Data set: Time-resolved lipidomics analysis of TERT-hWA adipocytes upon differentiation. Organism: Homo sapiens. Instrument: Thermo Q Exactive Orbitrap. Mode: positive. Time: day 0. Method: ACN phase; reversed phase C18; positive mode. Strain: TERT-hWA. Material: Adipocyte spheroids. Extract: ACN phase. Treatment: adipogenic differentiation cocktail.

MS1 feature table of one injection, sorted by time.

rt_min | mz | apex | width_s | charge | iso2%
20.35 | 820.779 | 4.9e4 | 58 | - | -
20.35 | 560.424 | 4.3e4 | 27 | - | -
20.35 | 594.602 | 4.2e4 | 24 | - | -
20.39 | 752.791 | 6.3e4 | 877 | - | -
20.39 | 489.876 | 4.3e4 | 24 | - | -
20.39 | 357.204 | 4.2e4 | 29 | - | -
20.39 | 284.222 | 4.0e4 | 21 | - | -
20.43 | 298.246 | 5.3e4 | 69 | - | -
20.43 | 348.202 | 4.6e4 | 19 | - | -
20.43 | 353.194 | 4.6e4 | 40 | - | -
20.48 | 304.212 | 6.0e4 | 24 | - | -
20.48 | 379.253 | 5.7e4 | 77 | - | -
20.48 | 845.800 | 5.4e4 | 202 | - | -
20.48 | 431.238 | 5.3e4 | 80 | - | -
20.48 | 448.351 | 4.6e4 | 96 | - | -
20.48 | 334.295 | 4.4e4 | 21 | - | -
20.57 | 378.901 | 8.5e4 | 960 | - | -
20.57 | 974.815 | 6.4e4 | 697 | - | -
20.57 | 468.891 | 5.1e4 | 13 | - | -
20.61 | 964.786 | 7.6e4 | 816 | - | -
20.61 | 563.822 | 4.7e4 | 24 | - | -
20.65 | 558.858 | 1.5e5 | 952 | - | -
20.65 | 854.730 | 6.5e4 | 27 | - | -
20.65 | 283.175 | 5.6e4 | 77 | - | -
20.65 | 604.791 | 5.1e4 | 141 | - | -
20.65 | 427.847 | 4.6e4 | 16 | - | -
20.65 | 267.269 | 4.5e4 | 29 | - | -
20.65 | 287.962 | 3.9e4 | 21 | - | -
20.70 | 309.284 | 5.4e4 | 58 | - | -
20.70 | 295.190 | 4.3e4 | 24 | - | -
20.74 | 583.880 | 1.4e5 | 909 | - | -
20.74 | 895.717 | 6.5e4 | 11 | - | -
20.74 | 849.774 | 5.7e4 | 27 | - | -
20.74 | 615.581 | 4.8e4 | 21 | - | -
20.74 | 273.139 | 4.7e4 | 207 | - | -
20.74 | 321.205 | 4.4e4 | 13 | - | -
20.74 | 289.178 | 4.2e4 | 35 | - | -
20.79 | 626.845 | 1.1e5 | 965 | - | -
20.79 | 641.839 | 9.8e4 | 899 | - | -
20.79 | 638.657 | 5.1e4 | 37 | - | -
20.79 | 954.757 | 4.2e4 | 19 | - | -
20.79 | 283.973 | 4.0e4 | 40 | - | -
20.83 | 735.540 | 1.1e5 | 16 | 1 | -
20.83 | 730.585 | 7.3e4 | 13 | - | -
20.83 | 833.243 | 4.5e4 | 72 | - | -
20.88 | 853.727 | 1.1e5 | 35 | - | -
20.88 | 848.771 | 1.1e5 | 32 | - | -
20.88 | 719.855 | 7.8e4 | 867 | - | -
20.88 | 256.155 | 4.6e4 | 27 | - | -
20.88 | 613.184 | 4.2e4 | 27 | - | -
20.96 | 801.695 | 6.1e4 | 11 | - | -
20.96 | 344.035 | 4.8e4 | 58 | - | -
20.96 | 257.175 | 4.5e4 | 21 | - | -
21.01 | 796.740 | 6.7e4 | 16 | - | -
21.01 | 322.223 | 4.8e4 | 74 | - | -
21.01 | 253.105 | 4.6e4 | 64 | - | -
21.01 | 346.032 | 4.4e4 | 77 | - | -
21.01 | 562.521 | 4.4e4 | 27 | - | -
21.01 | 305.172 | 4.3e4 | 40 | - | -
21.05 | 252.217 | 5.3e4 | 82 | - | -
21.05 | 291.194 | 4.8e4 | 77 | - | -
21.10 | 628.194 | 4.5e4 | 37 | - | -
21.10 | 350.218 | 4.1e4 | 24 | - | -
21.14 | 315.150 | 5.1e4 | 64 | - | -
21.19 | 421.889 | 4.7e4 | 37 | - | -
21.23 | 328.248 | 6.8e4 | 738 | - | -
21.23 | 601.472 | 4.7e4 | 40 | - | -
21.23 | 377.269 | 4.3e4 | 48 | - | -
21.27 | 286.274 | 5.3e4 | 170 | - | -
21.27 | 833.243 | 4.4e4 | 21 | - | -
21.27 | 606.788 | 4.0e4 | 24 | - | -
21.32 | 456.230 | 5.6e4 | 636 | - | -
21.32 | 295.190 | 4.9e4 | 24 | - | -
21.32 | 371.885 | 4.2e4 | 42 | - | -
21.32 | 286.165 | 4.1e4 | 35 | - | -
21.36 | 263.082 | 4.9e4 | 45 | - | -
21.41 | 886.769 | 6.9e4 | 862 | - | -
21.41 | 495.834 | 4.8e4 | 181 | - | -
21.41 | 631.810 | 4.5e4 | 19 | - | -
21.45 | 443.335 | 9.8e4 | 1105 | - | -
21.45 | 457.350 | 4.4e4 | 21 | - | -
21.45 | 353.194 | 4.4e4 | 32 | - | -
21.50 | 923.747 | 7.2e4 | 19 | - | -
21.50 | 352.234 | 5.2e4 | 1003 | - | -
21.50 | 560.424 | 4.8e4 | 40 | - | -
21.50 | 369.298 | 4.6e4 | 64 | - | -
21.50 | 635.880 | 4.5e4 | 19 | - | -
21.50 | 613.184 | 4.4e4 | 37 | - | -
21.50 | 374.327 | 4.2e4 | 19 | - | -
21.54 | 682.807 | 1.3e5 | 925 | - | -
21.54 | 379.253 | 4.5e4 | 19 | - | -
21.54 | 464.294 | 4.4e4 | 50 | - | -
21.54 | 279.194 | 4.2e4 | 37 | - | -
21.54 | 478.927 | 4.1e4 | 19 | - | -
21.54 | 391.258 | 3.8e4 | 45 | - | -
21.58 | 810.753 | 8.2e4 | 72 | - | -
21.58 | 295.943 | 5.2e4 | 56 | - | -
21.58 | 301.163 | 4.9e4 | 146 | - | -
21.58 | 385.293 | 4.6e4 | 19 | - | -
21.63 | 326.254 | 5.7e4 | 127 | - | -
21.63 | 327.382 | 5.1e4 | 125 | - | -
21.67 | 897.731 | 5.6e4 | 11 | - | -
21.67 | 489.877 | 5.0e4 | 58 | - | -
21.67 | 400.298 | 4.2e4 | 34 | - | -
21.72 | 305.172 | 4.5e4 | 34 | - | -
21.72 | 341.267 | 4.5e4 | 29 | - | -
21.72 | 615.581 | 4.3e4 | 24 | - | -
21.76 | 305.245 | 8.8e4 | 709 | - | -
21.76 | 274.171 | 6.2e4 | 431 | - | -
21.76 | 322.295 | 4.7e4 | 45 | - | -
21.85 | 850.786 | 1.1e5 | 19 | 1 | -
21.85 | 855.742 | 1.0e5 | 16 | 1 | -
21.85 | 334.223 | 5.1e4 | 56 | - | -
21.85 | 845.800 | 4.7e4 | 40 | - | -
21.85 | 291.194 | 4.4e4 | 32 | - | -
21.85 | 257.211 | 3.9e4 | 13 | - | -
21.89 | 556.944 | 5.6e4 | 109 | - | -
21.89 | 384.347 | 4.6e4 | 21 | - | -
21.94 | 309.284 | 5.9e4 | 80 | - | -
21.94 | 273.139 | 5.7e4 | 32 | - | -
21.98 | 456.230 | 5.4e4 | 74 | - | -
21.98 | 283.175 | 4.8e4 | 98 | - | -
21.98 | 380.228 | 4.6e4 | 32 | - | -
22.03 | 344.035 | 5.0e4 | 21 | - | -
22.03 | 319.284 | 4.8e4 | 37 | - | -
22.03 | 1032.773 | 4.4e4 | 53 | - | -
22.07 | 614.819 | 1.5e5 | 960 | - | -
22.11 | 824.769 | 6.0e4 | 11 | - | -
22.16 | 409.272 | 4.9e4 | 34 | - | -
22.16 | 392.229 | 4.6e4 | 64 | - | -
22.16 | 308.940 | 4.6e4 | 50 | - | -
22.20 | 628.194 | 4.5e4 | 61 | - | -
22.20 | 295.190 | 4.2e4 | 32 | - | -
22.25 | 665.461 | 5.3e4 | 101 | - | -
22.25 | 421.889 | 5.2e4 | 53 | - | -
22.25 | 289.177 | 4.9e4 | 48 | - | -
22.25 | 457.350 | 4.4e4 | 34 | - | -
22.29 | 274.172 | 5.0e4 | 21 | - | -
22.29 | 560.423 | 4.2e4 | 16 | - | -
22.34 | 288.225 | 5.0e4 | 114 | - | -
22.34 | 263.163 | 4.9e4 | 50 | - | -
22.38 | 363.930 | 1.0e5 | 922 | - | -
22.38 | 346.032 | 6.4e4 | 50 | - | -
22.38 | 585.477 | 5.4e4 | 32 | - | -
22.38 | 381.341 | 5.3e4 | 207 | - | -
22.38 | 555.177 | 4.9e4 | 32 | - | -
22.42 | 267.269 | 5.2e4 | 53 | - | -
22.42 | 672.526 | 4.7e4 | 56 | - | -
22.42 | 514.876 | 4.6e4 | 26 | - | -
22.42 | 385.292 | 4.5e4 | 21 | - | -
22.51 | 466.875 | 5.1e4 | 26 | - | -
22.51 | 371.101 | 5.0e4 | 34 | - | -
22.51 | 405.264 | 4.6e4 | 29 | - | -
22.51 | 631.809 | 4.4e4 | 21 | - | -
22.51 | 349.237 | 4.3e4 | 77 | - | -
22.51 | 257.211 | 4.1e4 | 24 | - | -
22.56 | 820.779 | 5.4e4 | 119 | - | -
22.56 | 291.157 | 4.8e4 | 13 | - | -
22.56 | 803.544 | 4.2e4 | 26 | - | -
22.60 | 833.242 | 5.5e4 | 34 | - | -
22.60 | 407.279 | 4.8e4 | 82 | - | -
22.60 | 330.264 | 4.6e4 | 24 | - | -
22.64 | 286.274 | 5.3e4 | 64 | - | -
22.64 | 701.409 | 4.8e4 | 50 | - | -
22.64 | 268.155 | 4.7e4 | 42 | - | -
22.64 | 379.253 | 4.6e4 | 56 | - | -
22.69 | 304.212 | 4.8e4 | 133 | - | -
22.69 | 286.165 | 3.8e4 | 19 | - | -
22.73 | 904.833 | 9.0e4 | 37 | 1 | -
22.73 | 777.813 | 6.6e4 | 838 | - | -
22.73 | 384.347 | 4.7e4 | 48 | - | -
22.73 | 295.943 | 4.6e4 | 40 | - | -
22.73 | 369.297 | 4.2e4 | 37 | - | -
22.78 | 638.657 | 4.9e4 | 50 | - | -
22.78 | 830.808 | 4.8e4 | 82 | - | -
22.78 | 301.163 | 4.7e4 | 111 | - | -
22.78 | 281.211 | 4.2e4 | 40 | - | -
22.82 | 377.327 | 5.9e4 | 652 | - | -
22.86 | 288.225 | 5.2e4 | 27 | - | -
22.86 | 974.815 | 4.6e4 | 32 | - | -
22.86 | 635.880 | 3.8e4 | 16 | - | -
22.91 | 429.319 | 6.9e4 | 318 | - | -
22.91 | 464.293 | 5.8e4 | 27 | - | -
22.91 | 279.180 | 5.3e4 | 255 | - | -
22.91 | 329.230 | 5.1e4 | 29 | - | -
22.91 | 560.423 | 5.1e4 | 45 | - | -
22.91 | 305.172 | 4.9e4 | 61 | - | -
22.91 | 252.051 | 4.8e4 | 27 | - | -
22.91 | 803.545 | 4.8e4 | 58 | - | -
22.91 | 322.223 | 4.6e4 | 90 | - | -
22.91 | 538.146 | 4.6e4 | 27 | - | -
22.91 | 615.580 | 4.5e4 | 19 | - | -
22.91 | 263.163 | 4.0e4 | 24 | - | -
22.95 | 402.358 | 5.7e4 | 492 | - | -
22.95 | 263.082 | 4.9e4 | 37 | - | -
22.95 | 606.788 | 4.7e4 | 24 | - | -
22.95 | 332.916 | 4.6e4 | 32 | - | -
22.95 | 348.202 | 4.5e4 | 42 | - | -
23.00 | 909.789 | 8.0e4 | 40 | - | -
23.00 | 267.232 | 5.8e4 | 98 | - | -
